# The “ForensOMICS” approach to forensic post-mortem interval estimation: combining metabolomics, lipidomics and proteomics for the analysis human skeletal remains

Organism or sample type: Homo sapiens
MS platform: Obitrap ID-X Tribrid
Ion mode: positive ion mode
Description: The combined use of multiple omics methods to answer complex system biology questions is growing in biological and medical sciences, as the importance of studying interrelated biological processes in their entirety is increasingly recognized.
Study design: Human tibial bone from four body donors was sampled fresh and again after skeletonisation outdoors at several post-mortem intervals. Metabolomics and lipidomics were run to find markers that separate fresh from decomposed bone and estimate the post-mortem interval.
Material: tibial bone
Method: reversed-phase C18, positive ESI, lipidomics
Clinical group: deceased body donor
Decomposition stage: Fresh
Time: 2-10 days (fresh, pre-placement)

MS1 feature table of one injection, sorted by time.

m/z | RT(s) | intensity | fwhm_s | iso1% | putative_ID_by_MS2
836.0888 | 17 | 2.5e6 | 7 | - |
549.9189 | 40 | 3.3e6 | 27 | - |
681.4960 | 54 | 1.3e7 | 9 | 31 |
659.4829 | 54 | 1.3e7 | 9 | 70 |
703.5092 | 54 | 1.2e7 | 12 | 82 |
725.5223 | 54 | 1.1e7 | 9 | 91 |
747.5354 | 54 | 1.1e7 | 9 | 75 |
769.5483 | 54 | 8.8e6 | 9 | 80 |
791.5611 | 54 | 7.8e6 | 5 | 77 |
615.9582 | 54 | 6.8e6 | 17 | 14 |
813.5744 | 54 | 6.4e6 | 5 | 60 |
733.5197 | 54 | 5.9e6 | 9 | 45 |
835.5873 | 54 | 5.0e6 | 4 | 78 |
755.5326 | 54 | 4.8e6 | 9 | 39 |
614.4849 | 54 | 4.2e6 | 5 | 27 |
857.6001 | 54 | 4.1e6 | 3 | 73 |
777.5456 | 54 | 3.9e6 | 9 | 79 |
799.5587 | 54 | 3.4e6 | 5 | 69 |
658.5118 | 54 | 2.9e6 | 9 | 31 |
702.5378 | 54 | 2.6e6 | 9 | 27 |
690.4963 | 54 | 2.5e6 | 5 | - |
879.6130 | 54 | 2.5e6 | 5 | 105 |
564.3606 | 99 | 4.3e6 | 4 | 27 | C24H54NO13+
432.2818 | 99 | 9.0e6 | 4 | 21 |
476.3082 | 99 | 8.9e6 | 4 | 23 |
520.3344 | 99 | 6.5e6 | 5 | 31 |
525.2898 | 99 | 3.8e6 | 3 | 24 |
569.3156 | 99 | 2.5e6 | 3 | - |
388.2558 | 100 | 7.9e6 | 4 | 20 |
437.2373 | 100 | 6.4e6 | 3 | 28 |
393.2114 | 100 | 5.8e6 | 3 | 17 |
481.2637 | 100 | 5.5e6 | 3 | - |
564.3420 | 100 | 4.7e6 | 6 | - |
481.2449 | 100 | 3.7e6 | 3 | 23 |
525.2706 | 100 | 2.9e6 | 3 | - |
437.2193 | 100 | 2.8e6 | 3 | - |
608.3682 | 100 | 2.5e6 | 4 | 48 |
476.2900 | 101 | 7.0e6 | 6 | 24 |
520.3160 | 101 | 5.9e6 | 6 | 27 |
432.2637 | 102 | 5.3e6 | 6 | - |
486.3290 | 104 | 4.4e6 | 5 | 25 |
530.3550 | 104 | 2.8e6 | 5 | 32 |
442.3028 | 104 | 6.0e6 | 5 | 22 |
398.2765 | 104 | 5.8e6 | 6 | - |
354.2500 | 106 | 4.2e6 | 6 | 18 |
356.3536 | 115 | 3.3e6 | 6 | 26 | C22H46NO2+
848.5165 | 115 | 2.6e6 | 6 | 52 |
646.4737 | 118 | 4.0e6 | 7 | 31 |
690.4995 | 118 | 3.0e6 | 9 | - |
760.4645 | 118 | 2.9e6 | 6 | 45 |
804.4907 | 118 | 2.7e6 | 7 | 50 |
792.5668 | 118 | 2.7e6 | 8 | 32 |
660.4889 | 119 | 6.3e6 | 7 | 23 |
704.5147 | 119 | 6.2e6 | 5 | 28 |
558.4218 | 119 | 5.6e6 | 5 | 29 |
602.4478 | 119 | 5.0e6 | 6 | 28 |
748.5405 | 119 | 5.0e6 | 7 | - |
716.4384 | 119 | 3.5e6 | 4 | 49 |
616.4624 | 120 | 4.4e6 | 11 | 31 |
514.3961 | 120 | 4.3e6 | 5 | 29 |
572.4370 | 122 | 3.3e6 | 8 | 25 |
470.3702 | 122 | 3.2e6 | 6 | 25 |
528.4115 | 124 | 3.2e6 | 8 | - |
766.5330 | 127 | 3.6e6 | 5 | 36 |
810.5589 | 127 | 2.7e6 | 6 | 44 |
406.2817 | 128 | 4.7e7 | 4 | 23 | C20H40NO7+
361.2236 | 128 | 1.2e7 | 5 | 21 | Tributyl citrate, C18H32O7 [M+H]+
383.2060 | 128 | 1.0e7 | 5 | 21 |
722.5071 | 128 | 3.7e6 | 5 | 45 |
484.3860 | 128 | 3.5e6 | 7 | 31 |
440.3599 | 128 | 3.2e6 | 7 | 22 |
743.4212 | 128 | 3.1e6 | 3 | 38 |
678.4805 | 130 | 3.6e6 | 5 | 42 | C35H68NO11+
494.3259 | 131 | 4.6e6 | 6 | 24 |
634.4543 | 131 | 3.3e6 | 4 | 36 | C33H64NO10+
520.3410 | 132 | 4.8e6 | 6 | 35 | LPC 18:2, C26H50NO7P [M+H]+
697.7560 | 135 | 6.5e6 | 4 | 53 |
664.3957 | 140 | 2.9e6 | 5 | 44 |
530.3490 | 140 | 1.0e7 | 4 | 36 |
485.2915 | 140 | 3.3e6 | 5 | 32 |
400.3437 | 142 | 5.4e6 | 5 | 25 | CAR 16:0, C23H45NO4 [M+H]+
620.3689 | 142 | 4.5e6 | 6 | 33 |
497.3447 | 144 | 4.0e7 | 6 | 18 |
518.3231 | 144 | 1.1e7 | 6 | 25 |
496.3412 | 145 | 1.4e8 | 6 | - |
426.3595 | 145 | 1.2e7 | 4 | 23 | C25H48NO4+
522.3567 | 146 | 5.5e7 | 5 | 30 | LPC 18:1, C26H52NO7P [M+H]+
576.3425 | 146 | 8.3e6 | 2 | 36 |
755.5327 | 146 | 7.0e6 | 8 | 87 |
777.5458 | 146 | 6.7e6 | 4 | 90 |
799.5586 | 146 | 6.0e6 | 2 | 90 |
544.3387 | 146 | 4.3e6 | 3 | 34 |
821.5717 | 146 | 4.1e6 | 2 | 81 |
658.5116 | 146 | 3.4e6 | 2 | 25 |
570.4589 | 146 | 3.3e6 | 5 | - |
614.4852 | 146 | 3.2e6 | 6 | 29 |
512.4171 | 146 | 3.1e6 | 6 | 35 |
526.4326 | 146 | 3.0e6 | 15 | 25 |
702.5380 | 146 | 2.7e6 | 2 | - |
468.3910 | 146 | 2.6e6 | 6 | 26 |
